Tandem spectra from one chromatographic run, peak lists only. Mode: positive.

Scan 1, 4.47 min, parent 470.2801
Peak	mass/charge	INTENSITY
1	87.083	24
2	89.058	17
3	103.076	32
4	117.060	18
5	133.088	29
6	161.119	21
7	170.103	19
8	214.145	22
9	278.105	18
10	336.863	17
11	368.816	17
12	378.280	20
13	398.761	19
14	412.324	25
15	449.920	22
16	467.771	55
17	468.284	19
18	470.277	100

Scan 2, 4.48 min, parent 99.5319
Peak	mass/charge	INTENSITY
1	88.024	55
2	90.527	55
3	97.028	54
4	99.532	100

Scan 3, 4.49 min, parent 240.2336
Peak	mass/charge	INTENSITY
1	99.042	1
2	109.092	5
3	133.085	5
4	133.144	2
5	149.010	5
6	149.132	8
7	177.121	9
8	178.111	5
9	210.103	5
10	216.924	3
11	217.068	2
12	236.846	1
13	240.234	100

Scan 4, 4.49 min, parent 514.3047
Peak	mass/charge	INTENSITY
1	89.059	5
2	103.076	18
3	117.092	6
4	133.085	6
5	146.092	3
6	147.107	10
7	158.093	4
8	177.113	10
9	215.124	4
10	235.132	4
11	380.320	5
12	430.156	4
13	438.350	5
14	452.877	5
15	511.301	4
16	511.826	11
17	512.299	12
18	514.303	100

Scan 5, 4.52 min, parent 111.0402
Peak	mass/charge	INTENSITY
1	88.024	100
2	97.032	28
3	102.038	10

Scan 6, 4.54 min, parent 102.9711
Peak	mass/charge	INTENSITY
1	84.960	100
2	88.022	19
3	102.970	47

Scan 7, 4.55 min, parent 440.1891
Peak	mass/charge	INTENSITY
1	95.087	13
2	158.995	11
3	186.986	15
4	189.163	13
5	214.986	11
6	232.997	18
7	235.165	12
8	251.024	11
9	311.033	23
10	349.010	13
11	367.018	18
12	393.814	10
13	408.333	10
14	409.030	27
15	427.032	16
16	431.182	27
17	431.678	33
18	440.191	100

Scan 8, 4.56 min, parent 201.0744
Peak	mass/charge	INTENSITY
1	152.953	11
2	172.977	13
3	180.798	8
4	184.969	5
5	194.979	8
6	201.076	100

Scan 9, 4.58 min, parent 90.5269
Peak	mass/charge	INTENSITY
1	79.016	43
2	88.022	81
3	88.526	100
4	88.825	15
5	88.970	4
6	90.526	39

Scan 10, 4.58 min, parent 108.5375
Peak	mass/charge	INTENSITY
1	87.004	43
2	90.526	38
3	98.511	100
4	99.531	59
5	100.843	21

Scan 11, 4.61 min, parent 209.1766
Peak	mass/charge	INTENSITY
1	85.100	61
2	115.112	25
3	146.116	54
4	166.092	52
5	175.097	84
6	190.102	57
7	191.943	100
8	207.023	42

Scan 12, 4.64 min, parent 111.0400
Peak	mass/charge	INTENSITY
1	74.975	39
2	88.026	100
3	89.022	36
4	97.030	35
5	99.012	29
6	99.882	10
7	100.028	40

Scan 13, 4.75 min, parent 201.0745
Peak	mass/charge	INTENSITY
1	176.982	6
2	178.984	7
3	179.120	7
4	182.979	5
5	184.968	8
6	184.983	7
7	194.998	6
8	201.074	100

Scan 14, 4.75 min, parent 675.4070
Peak	mass/charge	INTENSITY
1	103.080	6
2	124.054	4
3	133.086	10
4	134.091	4
5	165.106	3
6	255.085	3
7	295.152	3
8	298.189	4
9	331.169	4
10	393.090	4
11	493.324	3
12	529.250	3
13	559.095	4
14	672.396	8
15	672.912	9
16	673.397	8
17	673.449	5
18	675.400	100

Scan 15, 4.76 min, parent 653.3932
Peak	mass/charge	INTENSITY
1	89.055	4
2	103.075	6
3	131.075	5
4	133.086	10
5	191.124	4
6	209.121	4
7	312.134	4
8	390.858	5
9	429.841	4
10	468.331	5
11	471.213	4
12	527.802	4
13	626.760	4
14	650.396	5
15	650.910	14
16	651.367	5
17	651.408	4
18	653.389	100

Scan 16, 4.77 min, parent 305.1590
Peak	mass/charge	INTENSITY
1	117.015	5
2	188.912	5
3	193.033	5
4	216.978	5
5	223.074	5
6	224.916	4
7	233.083	5
8	243.249	7
9	251.078	3
10	251.913	6
11	257.898	5
12	268.268	3
13	271.118	7
14	272.921	4
15	285.270	5
16	293.094	6
17	303.140	3
18	305.157	100

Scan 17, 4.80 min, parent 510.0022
Peak	mass/charge	INTENSITY
1	95.010	20
2	123.073	18
3	145.047	14
4	163.058	23
5	166.090	19
6	247.940	18
7	277.041	14
8	298.192	15
9	348.710	15
10	357.216	15
11	442.822	14
12	451.503	16
13	462.515	15
14	469.479	17
15	493.199	15
16	498.491	97
17	507.304	23
18	507.496	100

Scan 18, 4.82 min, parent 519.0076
Peak	mass/charge	INTENSITY
1	134.088	29
2	147.097	63
3	233.169	36
4	255.094	29
5	283.197	31
6	374.814	40
7	379.154	31
8	382.849	32
9	409.767	39
10	431.756	34
11	435.834	46
12	442.499	33
13	480.499	37
14	498.493	43
15	507.497	100
16	508.002	91
17	517.000	39
18	517.312	39

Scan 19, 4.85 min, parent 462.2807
Peak	mass/charge	INTENSITY
1	87.040	4
2	89.063	7
3	103.079	19
4	117.091	11
5	133.090	8
6	157.123	5
7	187.113	4
8	199.095	4
9	261.904	4
10	265.100	4
11	389.874	4
12	392.838	5
13	428.864	7
14	446.866	12
15	459.296	8
16	459.770	6
17	459.819	4
18	462.282	100

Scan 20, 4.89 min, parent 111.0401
Peak	mass/charge	INTENSITY
1	74.973	15
2	81.936	11
3	90.524	20
4	99.533	100
5	99.584	3
6	108.535	3

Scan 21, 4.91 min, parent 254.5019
Peak	mass/charge	INTENSITY
1	97.106	14
2	127.115	12
3	154.943	25
4	184.173	68
5	187.107	11
6	197.910	12
7	198.933	16
8	216.938	21
9	220.098	40
10	228.977	21
11	230.115	19
12	230.926	15
13	234.951	100
14	235.953	14
15	240.232	50
16	241.232	25
17	248.133	20
18	252.966	94

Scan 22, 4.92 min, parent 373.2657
Peak	mass/charge	INTENSITY
1	102.092	19
2	103.098	7
3	184.173	50
4	185.169	11
5	204.040	14
6	205.045	11
7	240.233	100
8	240.278	11
9	241.230	11
10	242.244	8
11	247.071	8
12	265.097	8
13	269.257	9
14	275.975	8
15	278.074	10
16	307.273	9
17	310.832	8
18	338.888	10

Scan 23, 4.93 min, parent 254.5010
Peak	mass/charge	INTENSITY
1	133.063	34
2	184.170	65
3	191.031	18
4	198.931	44
5	200.936	15
6	211.085	17
7	216.941	56
8	218.935	27
9	220.098	34
10	232.937	29
11	234.949	100
12	235.952	37
13	236.947	32
14	239.148	52
15	239.939	28
16	240.238	98
17	241.122	19
18	252.961	93

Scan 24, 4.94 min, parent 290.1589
Peak	mass/charge	INTENSITY
1	81.068	28
2	101.057	27
3	167.135	30
4	190.958	41
5	200.948	65
6	221.923	37
7	222.883	36
8	231.049	57
9	238.018	36
10	245.108	29
11	256.037	34
12	262.148	58
13	264.151	45
14	268.255	52
15	269.921	43
16	279.919	46
17	281.160	49
18	288.289	100

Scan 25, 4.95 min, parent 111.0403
Peak	mass/charge	INTENSITY
1	88.022	100
2	88.119	10
3	92.986	70
4	97.027	47
5	100.026	51

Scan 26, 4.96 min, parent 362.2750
Peak	mass/charge	INTENSITY
1	83.089	43
2	103.095	39
3	175.097	36
4	184.171	100
5	202.937	34
6	240.237	95
7	241.235	71
8	245.907	32
9	252.946	30
10	272.912	33
11	306.864	26
12	326.898	28
13	330.882	27
14	331.022	27
15	332.179	31
16	339.363	29
17	340.977	26
18	360.319	33

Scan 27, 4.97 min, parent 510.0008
Peak	mass/charge	INTENSITY
1	179.066	27
2	293.108	25
3	297.877	27
4	301.053	31
5	309.715	32
6	370.289	33
7	405.856	29
8	405.895	26
9	415.227	25
10	453.779	26
11	473.321	29
12	474.158	26
13	474.839	29
14	498.489	100
15	498.651	25
16	506.842	25
17	506.977	35
18	507.493	41

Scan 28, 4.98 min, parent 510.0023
Peak	mass/charge	INTENSITY
1	139.115	13
2	177.117	13
3	188.105	12
4	251.917	14
5	315.155	13
6	323.878	10
7	400.766	16
8	410.899	16
9	433.499	11
10	452.465	11
11	454.803	11
12	456.825	11
13	484.929	12
14	498.500	38
15	504.271	13
16	507.341	12
17	507.500	100
18	507.999	24

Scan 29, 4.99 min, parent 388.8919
Peak	mass/charge	INTENSITY
1	95.090	27
2	266.857	27
3	287.143	24
4	289.141	29
5	296.845	36
6	310.923	25
7	314.850	32
8	316.841	52
9	334.865	27
10	343.206	24
11	352.867	27
12	354.878	25
13	368.876	27
14	370.879	37
15	376.366	33
16	386.297	23
17	387.236	25
18	388.898	100

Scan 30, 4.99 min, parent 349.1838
Peak	mass/charge	INTENSITY
1	173.102	22
2	210.146	22
3	232.934	20
4	236.865	34
5	237.111	21
6	252.966	19
7	266.036	20
8	272.077	20
9	283.083	19
10	320.906	18
11	322.873	20
12	323.876	30
13	329.890	27
14	331.217	26
15	339.192	22
16	339.390	32
17	347.229	23
18	349.181	100

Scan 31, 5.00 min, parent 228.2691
Peak	mass/charge	INTENSITY
1	228.269	100

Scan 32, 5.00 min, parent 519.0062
Peak	mass/charge	INTENSITY
1	129.099	18
2	131.003	17
3	188.088	16
4	248.997	17
5	279.158	22
6	321.891	16
7	351.654	18
8	387.855	20
9	419.208	17
10	459.143	17
11	491.753	18
12	498.492	86
13	504.574	17
14	507.498	100
15	508.004	32
16	509.991	18
17	516.511	22
18	519.002	21

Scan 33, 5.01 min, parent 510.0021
Peak	mass/charge	INTENSITY
1	103.077	49
2	177.115	31
3	250.926	19
4	271.157	16
5	297.134	20
6	329.206	16
7	390.845	23
8	451.490	20
9	451.986	21
10	459.059	19
11	462.153	17
12	492.202	24
13	498.502	18
14	502.048	16
15	505.595	17
16	507.495	100
17	507.997	46
18	508.471	26

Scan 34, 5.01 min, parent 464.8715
Peak	mass/charge	INTENSITY
1	147.102	60
2	177.112	100
3	187.113	47
4	254.881	41
5	338.893	38
6	347.932	41
7	351.860	37
8	364.871	45
9	374.820	68
10	392.833	53
11	393.169	39
12	398.861	37
13	410.841	45
14	430.863	38
15	441.147	38
16	446.836	55
17	446.864	82
18	464.874	65

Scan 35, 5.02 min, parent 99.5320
Peak	mass/charge	INTENSITY
1	79.000	16
2	79.018	92
3	88.026	60
4	91.025	18
5	97.031	100

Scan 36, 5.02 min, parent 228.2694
Peak	mass/charge	INTENSITY
1	228.269	100

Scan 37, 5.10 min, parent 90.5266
Peak	mass/charge	INTENSITY
1	79.018	25
2	88.024	100

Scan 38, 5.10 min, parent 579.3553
Peak	mass/charge	INTENSITY
1	103.072	2
2	117.093	6
3	118.091	3
4	161.115	3
5	182.091	2
6	190.126	2
7	191.128	3
8	219.160	2
9	350.862	2
10	368.876	3
11	390.367	2
12	417.830	2
13	500.785	3
14	576.347	6
15	576.844	5
16	577.326	5
17	577.396	5
18	579.353	100

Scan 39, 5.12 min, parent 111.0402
Peak	mass/charge	INTENSITY
1	79.018	62
2	88.027	32
3	92.944	12
4	97.029	100

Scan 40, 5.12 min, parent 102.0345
Peak	mass/charge	INTENSITY
1	79.018	36
2	84.959	22
3	88.025	100
4	91.023	9
5	97.030	23
6	97.859	4
7	97.992	3

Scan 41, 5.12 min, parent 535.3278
Peak	mass/charge	INTENSITY
1	103.076	9
2	104.078	5
3	117.092	6
4	133.086	6
5	147.102	10
6	161.116	6
7	209.127	6
8	262.921	5
9	295.214	5
10	391.361	5
11	478.279	4
12	498.303	4
13	532.318	10
14	532.763	7
15	532.823	9
16	533.277	7
17	533.316	7
18	535.326	100

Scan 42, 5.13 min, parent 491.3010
Peak	mass/charge	INTENSITY
1	81.070	5
2	117.091	9
3	147.097	9
4	177.111	5
5	181.114	5
6	212.103	6
7	238.156	5
8	272.884	5
9	297.186	5
10	315.806	5
11	374.819	6
12	404.852	5
13	425.257	5
14	430.845	6
15	467.282	6
16	488.789	9
17	489.277	5
18	491.301	100

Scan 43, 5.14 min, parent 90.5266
Peak	mass/charge	INTENSITY
1	79.018	72
2	79.314	13
3	81.523	64
4	88.025	100
5	88.524	74
6	90.528	27

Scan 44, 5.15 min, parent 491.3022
Peak	mass/charge	INTENSITY
1	97.101	11
2	103.077	11
3	117.092	22
4	158.092	11
5	184.946	9
6	199.098	11
7	242.916	11
8	295.166	10
9	326.812	9
10	387.249	9
11	394.819	8
12	404.239	9
13	439.015	8
14	469.497	11
15	470.538	10
16	475.839	8
17	488.293	20
18	491.306	100

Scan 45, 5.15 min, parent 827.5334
Peak	mass/charge	INTENSITY
1	103.075	3
2	241.076	2
3	291.212	3
4	345.345	3
5	488.331	3
6	536.219	3
7	627.614	3
8	662.760	3
9	669.647	3
10	669.820	2
11	671.129	2
12	676.236	3
13	696.033	2
14	706.739	3
15	712.681	2
16	747.684	3
17	752.696	4
18	827.531	100

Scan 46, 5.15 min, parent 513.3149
Peak	mass/charge	INTENSITY
1	103.079	10
2	147.098	12
3	233.904	9
4	283.095	14
5	329.393	9
6	346.149	10
7	346.187	9
8	388.910	9
9	390.826	9
10	437.857	9
11	447.414	10
12	448.727	10
13	498.997	11
14	507.994	12
15	510.313	14
16	510.819	18
17	511.295	25
18	513.315	100

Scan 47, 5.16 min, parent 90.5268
Peak	mass/charge	INTENSITY
1	88.021	100
2	88.105	11
3	88.529	28

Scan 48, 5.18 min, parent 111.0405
Peak	mass/charge	INTENSITY
1	79.017	41
2	88.024	50
3	91.025	34
4	92.985	37
5	97.030	100
6	100.030	44

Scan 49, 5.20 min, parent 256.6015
Peak	mass/charge	INTENSITY
1	107.086	14
2	117.996	15
3	132.036	17
4	133.042	14
5	135.080	52
6	136.085	12
7	150.046	11
8	169.055	19
9	178.065	25
10	218.946	12
11	227.090	25
12	236.090	32
13	237.237	12
14	239.146	13
15	245.093	46
16	245.175	13
17	246.097	14
18	254.101	100

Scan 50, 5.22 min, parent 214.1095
Peak	mass/charge	INTENSITY
1	95.085	41
2	109.106	24
3	117.964	23
4	140.004	19
5	158.008	24
6	158.995	32
7	165.163	23
8	172.959	23
9	176.027	31
10	176.051	19
11	177.004	21
12	183.176	21
13	189.016	24
14	195.032	17
15	204.019	100
16	212.119	37
17	212.221	26
18	214.107	19

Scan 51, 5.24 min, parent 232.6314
Peak	mass/charge	INTENSITY
1	98.980	25
2	152.984	25
3	158.999	44
4	167.098	44
5	170.014	30
6	170.997	24
7	175.027	30
8	177.013	32
9	200.949	44
10	203.114	32
11	212.118	100
12	214.927	77
13	221.122	97
14	221.934	42
15	223.150	24
16	227.962	43
17	230.126	83
18	231.091	42

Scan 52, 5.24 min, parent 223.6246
Peak	mass/charge	INTENSITY
1	83.088	60
2	140.001	61
3	158.995	62
4	167.975	62
5	177.013	98
6	179.124	52
7	180.060	45
8	184.942	71
9	194.106	63
10	198.137	81
11	199.997	100
12	200.939	76
13	200.970	71
14	201.006	50
15	204.015	63
16	211.956	43
17	212.118	63
18	214.066	47

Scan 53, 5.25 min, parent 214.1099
Peak	mass/charge	INTENSITY
1	152.059	88
2	158.995	96
3	165.008	64
4	175.931	92
5	176.044	82
6	177.008	59
7	183.170	25
8	192.982	41
9	194.942	71
10	195.035	38
11	203.042	65
12	203.113	71
13	203.953	62
14	204.023	53
15	205.146	100
16	209.955	71
17	211.957	98
18	212.117	55

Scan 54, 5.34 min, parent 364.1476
Peak	mass/charge	INTENSITY
1	85.101	25
2	99.006	20
3	154.932	47
4	176.970	16
5	190.952	100
6	192.883	42
7	208.963	21
8	243.897	16
9	283.171	15
10	308.860	26
11	323.120	31
12	326.871	45
13	341.136	89
14	344.130	16
15	345.126	28
16	352.352	13
17	352.922	14
18	359.139	84

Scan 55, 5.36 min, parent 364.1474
Peak	mass/charge	INTENSITY
1	85.104	17
2	99.004	10
3	136.921	22
4	156.929	11
5	172.944	28
6	190.954	50
7	192.881	23
8	196.975	14
9	208.967	23
10	214.977	10
11	290.846	9
12	323.122	16
13	326.880	9
14	341.129	89
15	344.876	15
16	359.144	100
17	360.150	15
18	364.146	23

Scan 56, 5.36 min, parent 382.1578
Peak	mass/charge	INTENSITY
1	136.919	11
2	169.081	8
3	172.950	10
4	175.077	8
5	190.954	30
6	228.899	10
7	229.946	9
8	261.169	9
9	323.114	12
10	341.130	100
11	344.128	9
12	359.141	71
13	360.141	11
14	363.135	16
15	364.144	21
16	365.150	14
17	377.153	26
18	382.161	52

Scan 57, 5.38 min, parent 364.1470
Peak	mass/charge	INTENSITY
1	99.122	14
2	136.924	47
3	172.940	20
4	190.956	42
5	192.879	18
6	228.901	23
7	261.175	17
8	290.850	30
9	308.859	18
10	323.120	16
11	341.132	100
12	342.136	19
13	342.662	16
14	344.875	34
15	345.124	29
16	359.141	76
17	360.139	25
18	364.146	16

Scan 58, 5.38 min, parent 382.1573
Peak	mass/charge	INTENSITY
1	136.921	17
2	165.101	10
3	175.111	8
4	190.956	46
5	192.876	10
6	208.961	24
7	212.940	8
8	213.969	18
9	261.181	7
10	305.107	17
11	323.119	9
12	341.134	95
13	342.124	10
14	359.143	100
15	360.151	15
16	364.145	47
17	377.150	42
18	382.156	92

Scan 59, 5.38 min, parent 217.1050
Peak	mass/charge	INTENSITY
1	105.029	10
2	106.041	3
3	133.064	4
4	160.987	2
5	168.117	2
6	188.058	4
7	194.106	3
8	195.047	2
9	197.015	4
10	197.999	2
11	199.015	3
12	215.020	4
13	217.105	100

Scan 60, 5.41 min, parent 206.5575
Peak	mass/charge	INTENSITY
1	104.917	7
2	105.034	100
3	105.913	10
4	106.038	14
5	116.004	4
6	160.993	12
7	170.961	13
8	173.083	15
9	175.952	19
10	182.986	10
11	185.100	16
12	186.040	21
13	188.974	12
14	189.968	2
15	194.109	16
16	197.021	18

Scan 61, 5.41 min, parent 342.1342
Peak	mass/charge	INTENSITY
1	99.113	6
2	136.922	23
3	154.930	12
4	172.940	29
5	177.038	6
6	190.956	100
7	192.882	8
8	192.945	8
9	208.963	31
10	246.918	6
11	256.126	6
12	264.922	7
13	289.128	11
14	305.111	15
15	323.120	15
16	325.148	6
17	332.157	6
18	342.133	18

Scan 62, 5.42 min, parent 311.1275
Peak	mass/charge	INTENSITY
1	142.935	3
2	196.912	5
3	202.952	3
4	203.915	4
5	211.147	4
6	246.995	2
7	268.269	18
8	268.325	4
9	277.175	3
10	285.168	3
11	293.846	2
12	296.295	9
13	302.005	5
14	302.199	4
15	304.181	3
16	307.883	4
17	309.137	3
18	311.129	100

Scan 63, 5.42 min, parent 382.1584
Peak	mass/charge	INTENSITY
1	99.004	12
2	190.956	34
3	192.959	7
4	208.963	20
5	277.159	8
6	305.103	8
7	308.908	6
8	323.126	15
9	341.130	100
10	342.148	10
11	343.144	10
12	359.142	57
13	360.140	14
14	361.144	10
15	364.150	21
16	365.150	7
17	377.157	25
18	382.156	35

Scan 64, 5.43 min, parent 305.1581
Peak	mass/charge	INTENSITY
1	131.077	7
2	155.186	4
3	217.094	5
4	227.112	6
5	235.066	3
6	246.071	4
7	246.999	5
8	255.087	4
9	258.126	5
10	265.159	6
11	267.156	10
12	267.173	8
13	285.164	5
14	288.887	5
15	296.296	14
16	298.136	5
17	303.196	5
18	305.156	100

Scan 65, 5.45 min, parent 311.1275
Peak	mass/charge	INTENSITY
1	85.108	13
2	142.940	19
3	166.930	18
4	170.085	17
5	188.977	16
6	191.058	18
7	206.881	16
8	210.944	10
9	217.187	14
10	249.099	16
11	264.900	12
12	268.262	47
13	273.898	14
14	290.899	14
15	292.906	16
16	300.900	14
17	309.253	16
18	311.126	100

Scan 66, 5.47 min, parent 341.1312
Peak	mass/charge	INTENSITY
1	85.065	5
2	154.933	9
3	161.138	4
4	172.941	9
5	190.955	13
6	192.946	5
7	208.963	11
8	261.135	4
9	264.058	5
10	286.863	5
11	291.908	4
12	305.112	8
13	323.126	12
14	323.230	4
15	326.020	4
16	329.978	4
17	339.252	4
18	341.131	100

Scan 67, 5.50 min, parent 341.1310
Peak	mass/charge	INTENSITY
1	136.919	76
2	155.136	84
3	172.934	77
4	212.931	77
5	230.078	71
6	242.934	67
7	254.867	88
8	272.887	71
9	292.874	71
10	297.355	87
11	298.896	100
12	300.916	93
13	308.919	80
14	318.180	68
15	321.394	89
16	322.885	81
17	339.254	98
18	339.348	72

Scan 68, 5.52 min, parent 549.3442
Peak	mass/charge	INTENSITY
1	87.081	3
2	103.076	11
3	117.092	5
4	131.103	4
5	147.104	4
6	161.117	4
7	177.115	4
8	191.130	4
9	194.135	3
10	223.119	3
11	297.159	3
12	361.218	4
13	525.185	4
14	546.349	3
15	546.848	6
16	546.890	3
17	547.341	10
18	549.344	100

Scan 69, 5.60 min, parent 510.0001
Peak	mass/charge	INTENSITY
1	101.064	20
2	103.080	68
3	104.076	19
4	117.092	66
5	131.110	22
6	147.103	23
7	177.109	23
8	209.785	26
9	234.110	22
10	263.090	21
11	339.146	20
12	339.862	22
13	431.238	21
14	473.476	19
15	498.492	49
16	506.826	29
17	507.502	100
18	508.003	20

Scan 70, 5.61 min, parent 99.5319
Peak	mass/charge	INTENSITY
1	79.018	88
2	81.014	15
3	88.023	100
4	88.965	5
5	90.020	22
6	91.029	14
7	92.095	5
8	97.029	31

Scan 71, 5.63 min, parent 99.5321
Peak	mass/charge	INTENSITY
1	79.020	30
2	82.012	8
3	88.025	85
4	91.026	9
5	93.863	13
6	97.030	100

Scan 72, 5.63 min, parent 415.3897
Peak	mass/charge	INTENSITY
1	296.295	100
2	297.298	21
3	298.301	3
4	413.347	3
5	415.389	57

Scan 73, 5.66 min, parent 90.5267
Peak	mass/charge	INTENSITY
1	88.023	100
2	88.227	5
3	89.021	36

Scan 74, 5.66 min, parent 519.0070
Peak	mass/charge	INTENSITY
1	87.084	13
2	192.894	12
3	267.834	15
4	299.923	14
5	322.316	16
6	368.881	12
7	386.478	20
8	390.824	12
9	406.708	13
10	468.197	17
11	498.499	58
12	498.984	21
13	501.464	14
14	507.500	100
15	507.995	21
16	510.010	12
17	517.308	14
18	517.400	17

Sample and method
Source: Homo sapiens
Mass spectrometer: maXis
Preparation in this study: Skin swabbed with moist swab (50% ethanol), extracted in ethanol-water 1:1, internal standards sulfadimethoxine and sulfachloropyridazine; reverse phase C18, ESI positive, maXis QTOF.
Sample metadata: material: facial skin swab; extract: ethanol-water 1:1; method: C18 reverse phase, ESI positive, maXis; clinical group: healthy
Title: Shiseido skin samples
Keywords: skin, beauty products
